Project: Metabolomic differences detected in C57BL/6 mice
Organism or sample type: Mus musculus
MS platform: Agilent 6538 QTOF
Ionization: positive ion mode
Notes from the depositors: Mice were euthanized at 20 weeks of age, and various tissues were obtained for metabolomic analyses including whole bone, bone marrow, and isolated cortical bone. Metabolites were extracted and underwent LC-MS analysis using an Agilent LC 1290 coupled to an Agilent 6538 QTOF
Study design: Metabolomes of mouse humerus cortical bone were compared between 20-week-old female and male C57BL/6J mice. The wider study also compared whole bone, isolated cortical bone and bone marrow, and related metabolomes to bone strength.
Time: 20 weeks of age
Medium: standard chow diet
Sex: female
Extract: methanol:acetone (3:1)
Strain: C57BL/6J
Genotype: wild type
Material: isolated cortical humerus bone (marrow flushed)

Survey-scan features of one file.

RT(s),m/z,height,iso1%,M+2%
1452,567.891,1.6e3,-,-
1452,750.783,1.4e3,-,-
1454,168.156,2.1e3,-,-
1454,453.157,1.1e3,-,-
1456,126.124,1.6e3,-,-
1458,437.190,3.1e3,-,-
1458,447.901,2.3e3,-,-
1458,268.262,1.4e3,-,-
1459,106.952,2.2e3,-,-
1459,515.890,1.9e3,-,-
1459,158.013,1.7e3,-,-
1459,165.139,1.6e3,-,-
1459,300.983,1.2e3,-,-
1459,333.150,1.1e3,-,-
1461,144.137,1.5e3,-,-
1461,814.874,1.3e3,-,-
1461,462.862,1.1e3,-,-
1462,744.839,3.2e3,-,-
1462,231.053,3.2e3,-,-
1462,259.108,1.8e3,-,-
1462,596.894,1.5e3,-,-
1462,610.902,1.3e3,-,-
1462,341.260,1.2e3,-,-
1463,163.125,1.9e3,-,-
1463,664.883,1.4e3,-,-
1465,217.097,8.5e3,-,-
1465,252.959,2.2e3,-,-
1465,734.793,1.3e3,-,-
1465,625.854,1.2e3,-,-
1466,162.992,7.0e3,-,-
1466,126.973,3.1e3,-,-
1466,786.816,1.5e3,-,-
1467,162.996,7.1e3,-,-
1467,514.872,1.2e3,-,-
1470,205.038,1.2e3,-,-
1470,530.399,1.2e3,-,-
1471,120.983,7.2e3,-,-
1471,706.876,1.2e3,-,-
1473,198.993,1.6e3,-,-
1473,315.181,1.3e3,-,-
1473,570.911,1.2e3,-,-
1473,353.053,1.1e3,-,-
1474,540.887,4.6e3,-,-
1474,610.910,1.6e3,-,-
1476,163.130,1.8e3,-,-
1476,502.931,1.5e3,-,-
1476,490.868,1.2e3,-,-
1476,406.944,1.2e3,-,-
1477,168.151,1.9e3,-,-
1477,329.188,1.2e3,-,-
1481,540.878,3.4e3,-,-
1481,203.061,1.7e3,-,-
1481,369.258,1.6e3,-,-
1481,734.802,1.2e3,-,-
1481,762.818,1.2e3,-,-
1482,259.114,1.6e3,-,-
1482,446.879,1.3e3,-,-
1482,392.930,1.1e3,-,-
1484,189.010,1.6e3,-,-
1484,114.088,1.2e3,-,-
1486,499.901,1.4e3,-,-
1492,734.793,1.2e3,-,-
